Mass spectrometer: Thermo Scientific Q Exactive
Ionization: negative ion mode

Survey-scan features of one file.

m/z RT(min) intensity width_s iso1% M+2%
148.040 5.04 4.3e5 80 - -
116.004 5.53 1.2e5 150 - -
106.041 5.55 6.7e5 3 - -
513.272 5.62 1.2e5 51 - -
675.667 5.75 1.2e5 5 - -
156.043 5.76 4.9e5 145 - -
158.040 5.76 1.5e5 138 - -
106.041 5.87 5.9e5 3 - -
83.025 5.87 4.1e5 4 - -
106.041 5.95 6.8e5 1 - -
838.505 6.12 1.2e5 9 - -
106.041 6.19 5.7e5 2 - -
83.025 6.19 2.5e5 5 - -
498.658 6.19 1.1e5 17 - -
764.005 6.24 1.1e5 2 - -
463.488 6.28 1.1e5 7 - -
917.510 6.30 1.1e5 9 - -
728.669 6.33 1.2e5 9 - -
943.511 6.33 1.1e5 20 - -
942.014 6.33 1.0e5 12 68 -
70.965 6.34 1.1e5 10 - -
150.056 6.36 3.4e5 55 - -
947.006 6.36 1.2e5 8 - -
169.070 6.40 1.7e5 46 - -
926.343 6.42 1.1e5 12 - -
768.666 6.42 1.1e5 8 - -
204.043 6.43 5.3e5 55 - -
206.040 6.43 1.9e5 46 - -
166.051 6.44 2.0e5 69 - -
837.671 6.46 1.1e5 8 - -
696.331 6.47 1.2e5 6 - -
70.965 6.51 1.1e5 3 - -
821.004 6.52 1.3e5 6 - -
729.336 6.52 1.2e5 10 - -
926.343 6.52 1.1e5 17 - -
661.994 6.53 1.1e5 18 - -
675.002 6.53 1.4e5 22 - -
70.965 6.57 1.1e5 7 - -
804.667 6.58 1.5e5 10 - -
106.041 6.59 4.5e5 1 - -
465.652 6.59 1.4e5 23 - -
83.025 6.62 2.5e5 4 - -
534.325 6.66 1.2e5 9 - -
927.009 6.66 1.2e5 6 - -
943.345 6.70 1.1e5 6 - -
534.990 6.71 1.3e5 6 - -
892.007 6.71 1.1e5 5 70 -
106.041 6.71 6.5e5 1 - -
945.342 6.72 1.4e5 23 - -
841.334 6.73 1.1e5 32 - -
478.660 6.74 1.3e5 24 - -
931.259 6.75 1.3e5 14 - -
930.261 6.77 1.3e5 3 - -
918.009 6.78 1.2e5 12 82 -
585.997 6.78 1.1e5 28 - -
872.009 6.78 1.5e5 12 - -
535.656 6.79 1.1e5 14 - -
122.976 6.80 3.0e5 84 - -
769.332 6.80 1.3e5 1 - -
728.671 6.80 1.3e5 6 - -
871.343 6.80 1.2e5 31 - -
903.761 6.80 1.1e5 4 - -
481.323 6.81 3.4e5 36 - -
293.176 6.81 1.5e5 26 - -
904.759 6.81 1.2e5 9 - -
917.510 6.81 1.2e5 17 - -
842.000 6.82 1.1e5 13 - -
424.991 6.83 1.2e5 30 - -
819.006 6.86 1.3e5 6 - -
946.506 6.86 1.1e5 15 - -
891.008 6.87 1.4e5 3 78 -
876.004 6.87 1.2e5 3 - -
679.662 6.87 1.1e5 3 - -
918.508 6.88 1.4e5 16 - -
604.331 6.88 1.6e5 20 - -
534.325 6.89 1.3e5 6 - -
838.504 6.89 1.2e5 20 - -
943.345 6.89 1.1e5 8 - -
695.665 6.90 1.3e5 13 - -
144.035 6.90 1.1e5 135 - -
639.001 6.90 1.1e5 22 - -
106.041 6.90 4.7e5 2 - -
497.992 6.90 1.2e5 28 - -
379.490 6.90 1.1e5 17 - -
837.672 6.90 1.1e5 28 - -
927.008 6.90 1.1e5 9 - -
698.661 6.91 1.1e5 21 - -
927.674 6.91 1.1e5 17 - -
534.991 6.91 1.1e5 9 - -
499.324 6.91 1.6e5 8 - -
499.990 6.91 1.2e5 18 - -
177.040 6.91 1.1e5 20 - -
874.670 6.92 1.5e5 4 - -
731.333 6.92 1.5e5 11 - -
288.620 6.93 1.4e5 5 - -
149.024 6.93 1.1e5 20 - -
625.327 6.94 1.1e5 3 - -
265.075 6.95 1.8e5 12 - -
931.259 6.95 1.3e5 4 - -
243.046 6.96 1.6e5 8 - -
498.658 6.96 1.4e5 19 - -
243.027 6.96 1.1e5 10 - -
189.004 6.96 1.1e5 8 - -
787.666 6.96 1.1e5 4 - -
241.030 6.97 3.4e5 8 - -
296.617 6.97 8.2e5 4 28 -
554.346 6.98 6.0e5 4 26 -
582.378 6.98 4.2e5 4 - -
295.609 6.98 3.0e5 4 - -
516.289 6.98 2.8e5 4 - -
142.998 6.98 2.5e5 8 - -
264.636 6.98 2.2e5 3 - -
208.986 6.98 1.8e5 16 - -
226.012 6.98 1.5e5 43 - -
461.249 6.98 1.4e5 2 - -
508.341 6.98 3.2e5 5 - -
476.278 6.98 2.1e5 4 - -
192.067 6.99 7.8e5 4 - -
158.847 6.99 3.5e5 2 - -
410.201 6.99 1.7e5 3 - -
409.236 6.99 1.4e5 4 - -
70.965 6.99 1.2e5 4 - -
526.293 6.99 1.2e5 2 - -
195.811 6.99 8.1e5 2 - -
524.278 6.99 7.6e5 4 34 -
199.805 6.99 5.4e5 2 - -
263.628 6.99 5.0e5 5 - -
100.004 6.99 2.7e5 6 - -
602.346 6.99 2.5e5 4 - -
478.294 6.99 2.5e5 5 - -
330.134 6.99 2.1e5 4 - -
661.276 6.99 1.6e5 4 - -
433.236 6.99 1.5e5 4 - -
595.289 6.99 1.4e5 3 - -
604.318 6.99 1.3e5 3 - -
307.158 6.99 1.2e5 2 - -
580.362 6.99 1.2e5 2 - -
839.503 6.99 1.1e5 25 - -
544.268 6.99 1.1e5 4 - -
524.299 7.00 3.7e5 5 - -
544.317 7.00 2.2e5 4 - -
305.161 7.00 1.9e5 5 - -
504.310 7.00 1.9e5 4 - -
406.167 7.00 1.8e5 4 - -
184.886 7.00 1.8e5 2 - -
319.176 7.00 1.6e5 3 - -
166.833 7.00 1.6e5 2 - -
208.931 7.00 1.5e5 1 - -
529.267 7.00 1.4e5 5 - -
72.923 7.00 1.3e5 14 - -
583.381 7.00 1.3e5 4 - -
128.892 7.00 1.3e5 3 - -
643.289 7.00 1.3e5 3 - -
509.344 7.00 1.3e5 2 - -
528.308 7.00 2.2e5 3 - -
483.320 7.00 1.9e5 13 - -
70.926 7.00 1.6e5 23 - -
528.286 7.00 1.4e5 4 - -
512.268 7.00 1.3e5 4 - -
509.123 7.00 1.2e5 4 - -
231.077 7.01 5.2e5 4 - -
264.130 7.01 1.5e5 6 - -
267.054 7.01 1.4e5 4 - -
568.268 7.01 1.4e5 5 - -
528.264 7.01 4.2e5 5 - -
531.283 7.02 5.3e5 5 - -
447.319 7.02 3.7e5 11 - -
518.655 7.02 3.1e5 12 - -
132.954 7.02 2.6e5 199 - -
919.507 7.02 1.3e5 2 - -
838.671 7.02 5.8e5 13 - -
596.496 7.02 4.5e5 16 - -
511.999 7.02 1.4e5 18 - -
229.156 7.03 2.2e5 6 - -
201.967 7.03 1.5e5 16 - -
757.502 7.03 1.4e5 5 - -
303.013 7.03 1.2e5 7 - -
137.987 7.03 2.8e5 24 - -
355.484 7.03 1.6e5 21 - -
693.665 7.03 1.3e5 3 - -
891.508 7.03 1.2e5 2 - -
178.051 7.04 3.6e5 5 - -
675.002 7.04 1.9e5 12 - -
158.040 7.04 1.2e5 12 - -
622.998 7.04 3.5e5 16 - -
586.663 7.04 2.5e5 13 - -
872.008 7.04 2.1e5 10 - -
499.324 7.04 2.0e5 13 - -
838.505 7.04 2.0e5 12 - -
704.498 7.04 1.4e5 7 - -
656.670 7.04 1.1e5 7 - -
839.337 7.05 4.7e5 14 - -
978.682 7.05 3.1e5 3 - -
624.995 7.05 2.9e5 16 - -
567.997 7.05 2.4e5 13 - -
465.652 7.05 1.8e5 17 - -
534.325 7.05 1.6e5 2 - -
390.321 7.05 1.5e5 10 - -
497.992 7.05 1.5e5 12 - -
594.499 7.05 2.1e5 17 - -
